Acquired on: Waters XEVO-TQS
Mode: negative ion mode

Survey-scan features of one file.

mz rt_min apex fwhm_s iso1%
212.993 2.24 1.7e6 41 -
196.796 2.24 1.6e6 20 -
146.603 2.24 1.3e6 27 -
114.528 2.30 3.5e6 48 -
283.990 2.30 1.4e6 17 -
118.689 2.30 1.4e6 25 -
60.107 2.30 1.3e6 22 -
156.911 2.30 1.3e6 22 -
397.938 2.30 1.2e6 25 -
220.932 2.30 1.0e6 22 -
126.244 2.35 2.1e6 51 -
172.980 2.35 1.4e6 20 -
397.810 2.35 1.3e6 20 -
169.203 2.35 1.1e6 30 -
123.939 2.39 4.4e6 41 -
221.060 2.39 1.7e6 14 -
203.710 2.39 1.0e6 35 -
205.695 2.39 9.0e5 38 -
60.235 2.39 8.9e5 27 -
124.067 2.43 3.7e6 64 -
187.641 2.43 2.3e6 16 -
190.010 2.43 2.3e6 13 -
212.609 2.43 1.9e6 38 -
236.553 2.43 1.9e6 53 -
215.106 2.43 1.8e6 33 -
214.786 2.43 1.7e6 41 -
212.545 2.43 1.6e6 38 -
197.372 2.43 8.6e5 21 -
213.249 2.43 8.4e5 33 -
189.690 2.48 2.1e6 16 -
214.914 2.48 2.1e6 38 -
190.074 2.48 1.9e6 22 -
237.193 2.48 1.8e6 40 -
204.030 2.48 1.8e6 42 -
189.946 2.48 1.7e6 16 -
203.902 2.48 1.7e6 35 -
189.626 2.48 1.4e6 20 -
203.966 2.48 1.4e6 46 -
221.380 2.48 1.1e6 34 -
161.072 2.52 4.4e6 11 -
160.496 2.52 4.3e6 13 -
162.993 2.52 2.9e6 13 -
187.897 2.52 2.7e6 16 -
214.978 2.52 2.7e6 41 -
187.833 2.52 2.5e6 16 -
188.025 2.52 2.4e6 24 -
187.961 2.52 2.0e6 13 -
255.566 2.52 1.7e6 100 -
187.577 2.52 1.6e6 30 -
225.413 2.52 1.5e6 24 -
224.005 2.52 1.4e6 37 -
232.071 2.52 1.4e6 34 -
221.124 2.52 1.2e6 16 -
164.850 2.57 4.4e6 13 -
162.481 2.57 3.3e6 18 -
125.604 2.57 2.6e6 32 -
187.705 2.57 2.4e6 11 -
222.020 2.57 2.4e6 18 -
214.722 2.57 2.1e6 59 -
206.015 2.57 1.7e6 29 -
189.818 2.57 1.6e6 18 -
214.466 2.57 1.6e6 29 -
221.892 2.57 1.5e6 34 -
213.057 2.57 1.3e6 24 -
225.541 2.57 1.2e6 18 -
218.819 2.57 1.2e6 18 -
233.992 2.57 1.0e6 26 -
375.085 2.57 8.4e5 18 -
124.131 2.61 4.1e6 46 -
126.052 2.61 3.4e6 41 -
236.681 2.61 2.7e6 21 -
223.813 2.61 2.3e6 40 -
203.134 2.61 2.3e6 51 -
221.828 2.61 2.0e6 24 -
231.943 2.61 1.7e6 26 -
221.572 2.61 1.6e6 18 -
146.731 2.61 1.5e6 13 -
127.909 2.61 1.5e6 45 -
205.951 2.61 1.4e6 18 -
205.823 2.61 1.1e6 16 -
156.591 2.61 7.9e5 21 -
123.875 2.65 4.4e6 40 -
203.006 2.65 2.1e6 56 -
232.391 2.65 1.9e6 40 -
123.427 2.65 1.8e6 72 -
174.581 2.65 1.2e6 18 -
214.402 2.65 1.1e6 24 -
125.860 2.70 4.4e6 29 -
125.732 2.70 4.1e6 32 -
125.988 2.70 3.5e6 51 -
125.796 2.70 3.4e6 40 -
125.924 2.70 3.1e6 41 -
126.180 2.70 2.4e6 43 -
200.509 2.70 2.0e6 58 -
224.069 2.70 1.7e6 32 -
223.557 2.70 1.6e6 29 -
214.530 2.70 1.6e6 48 -
212.673 2.70 1.5e6 43 -
156.847 2.70 1.5e6 16 -
222.084 2.70 1.5e6 26 -
